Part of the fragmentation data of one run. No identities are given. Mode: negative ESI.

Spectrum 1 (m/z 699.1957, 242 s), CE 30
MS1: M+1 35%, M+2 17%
mz = 492.1756 493.1999 519.1483 519.1683 535.1447 551.2039 563.1388 563.1611 579.1542 580.1626
height = 632 72 111 74 113 611 77 58 998 999

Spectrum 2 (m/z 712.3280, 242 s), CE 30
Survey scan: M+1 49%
mz = 335.1463 668.3029 710.0601 710.1208 712.3353
height = 9 31 16 22 999

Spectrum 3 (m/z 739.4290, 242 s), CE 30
mz = 695.4131
height = 999

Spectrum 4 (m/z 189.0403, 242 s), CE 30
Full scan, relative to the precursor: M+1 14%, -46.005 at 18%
mz = 59.0118 71.0155 74.9952 99.0088
height = 486 999 137 472

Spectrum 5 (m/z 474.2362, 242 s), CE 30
mz = 59.0161 127.0559 261.1202 430.2469 474.2321
height = 92 136 584 999 656

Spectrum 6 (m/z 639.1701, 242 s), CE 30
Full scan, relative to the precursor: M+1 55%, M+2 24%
mz = 463.1692 491.1732 492.1831 519.1691 535.1626 580.1591
height = 161 133 999 171 208 253

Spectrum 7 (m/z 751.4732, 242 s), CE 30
mz = 427.2583 751.4772
height = 102 999

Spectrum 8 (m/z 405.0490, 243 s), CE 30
mz = 59.0192 142.9984 148.0433 173.0148 256.1098 298.8814
height = 749 999 508 733 223 963

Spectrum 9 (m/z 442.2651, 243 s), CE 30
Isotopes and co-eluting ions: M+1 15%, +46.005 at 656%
mz = 130.0844 186.1194 327.2325 353.2367 398.2698 398.2888 442.2661
height = 132 126 461 131 92 139 999

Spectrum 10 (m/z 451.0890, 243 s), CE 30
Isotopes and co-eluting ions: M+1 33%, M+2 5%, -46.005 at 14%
mz = 61.9897 145.0118 145.0194 225.1327 359.0509 407.1899 419.0708
height = 126 999 129 241 203 648 219

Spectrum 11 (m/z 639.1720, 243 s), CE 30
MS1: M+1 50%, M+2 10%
mz = 492.1594 492.1787 519.1488 519.1829 523.2014 535.1470 551.1906 579.1519 580.1314 580.1528
height = 138 999 141 319 142 431 802 785 112 374

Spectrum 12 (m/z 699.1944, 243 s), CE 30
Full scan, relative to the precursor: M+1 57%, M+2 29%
mz = 492.1791 493.1615 493.1926 519.1692 523.1940 535.1498 537.1858 551.1851 551.2157 563.1509 579.1499 579.1683 580.1607 581.1633 639.1805 655.3417
height = 999 142 57 497 117 208 119 271 241 122 154 417 649 139 195 131

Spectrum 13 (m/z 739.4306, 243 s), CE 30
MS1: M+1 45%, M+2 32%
mz = 695.4297
height = 999

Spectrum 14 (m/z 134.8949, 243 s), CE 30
mz = 76.9724 116.9532
height = 810 999

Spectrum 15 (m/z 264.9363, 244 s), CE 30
mz = 59.0162 74.9927 96.9620 180.9494 182.9179 228.9225
height = 188 91 999 141 142 344

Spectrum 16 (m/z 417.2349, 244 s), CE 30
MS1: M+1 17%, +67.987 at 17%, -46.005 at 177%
mz = 59.0150 61.9880 343.1984 356.9931
height = 414 189 999 226

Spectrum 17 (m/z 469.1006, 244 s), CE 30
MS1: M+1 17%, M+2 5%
mz = 171.0160 231.0317
height = 999 580

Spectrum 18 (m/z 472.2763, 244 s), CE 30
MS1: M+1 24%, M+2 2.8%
mz = 315.1526 410.2812 428.2550 442.2540 472.2811
height = 41 188 999 269 215

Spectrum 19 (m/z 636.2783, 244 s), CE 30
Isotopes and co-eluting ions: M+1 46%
mz = 152.9976 492.1710
height = 975 999

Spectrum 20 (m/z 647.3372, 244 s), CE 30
mz = 647.3123 647.3444
height = 307 999

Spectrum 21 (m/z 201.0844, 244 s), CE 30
mz = 59.0146
height = 999

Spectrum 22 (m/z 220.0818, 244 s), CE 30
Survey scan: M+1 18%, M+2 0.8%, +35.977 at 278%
mz = 59.0137
height = 999

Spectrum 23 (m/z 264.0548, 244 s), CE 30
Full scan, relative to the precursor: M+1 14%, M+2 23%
mz = 61.9913 120.0480
height = 999 463

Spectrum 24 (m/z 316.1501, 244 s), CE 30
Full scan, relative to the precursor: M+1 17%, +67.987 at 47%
mz = 116.9228 200.1438
height = 509 999

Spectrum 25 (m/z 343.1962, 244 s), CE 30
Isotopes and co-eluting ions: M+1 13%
mz = 59.0160 201.0271 283.2668
height = 271 999 297

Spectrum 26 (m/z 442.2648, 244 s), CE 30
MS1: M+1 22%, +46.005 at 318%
mz = 61.9891 144.0815 398.2780 442.2661
height = 136 52 172 999

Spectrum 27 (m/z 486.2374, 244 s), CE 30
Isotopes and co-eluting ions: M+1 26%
mz = 265.1477 442.2597 456.2418
height = 999 127 77

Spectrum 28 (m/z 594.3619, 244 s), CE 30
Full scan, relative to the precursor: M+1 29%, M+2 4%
mz = 170.0913 314.2152 353.1734 354.2513 393.2558 411.2627 411.2804 426.2626 426.2800 594.3671
height = 15 21 134 67 47 48 337 184 123 999

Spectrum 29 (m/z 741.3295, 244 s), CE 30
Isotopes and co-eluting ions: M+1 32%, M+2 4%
mz = 426.1788 668.3147 668.3632
height = 92 999 174

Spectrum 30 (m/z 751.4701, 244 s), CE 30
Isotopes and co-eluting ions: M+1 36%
mz = 751.4621 751.4892 751.5445
height = 999 852 118

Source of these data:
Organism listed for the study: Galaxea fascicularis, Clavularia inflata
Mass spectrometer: ABI Sciex 6600 TripleTOF
Preparation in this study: Frozen holobiont ground, extracted with methanol/acetonitrile/water (2:2:1), dried, reconstituted in acetonitrile/water; HILIC (BEH Amide) LC-MS/MS on TripleTOF 6600, IDA, positive and negative modes.
Run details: time: 72 h; method: HILIC, negative mode; treatment: control (27 °C); material: whole coral holobiont; chromatography: HILIC; ACQUITY UPLC BEH Amide (100 x 2.1mm,1.7um)
Title: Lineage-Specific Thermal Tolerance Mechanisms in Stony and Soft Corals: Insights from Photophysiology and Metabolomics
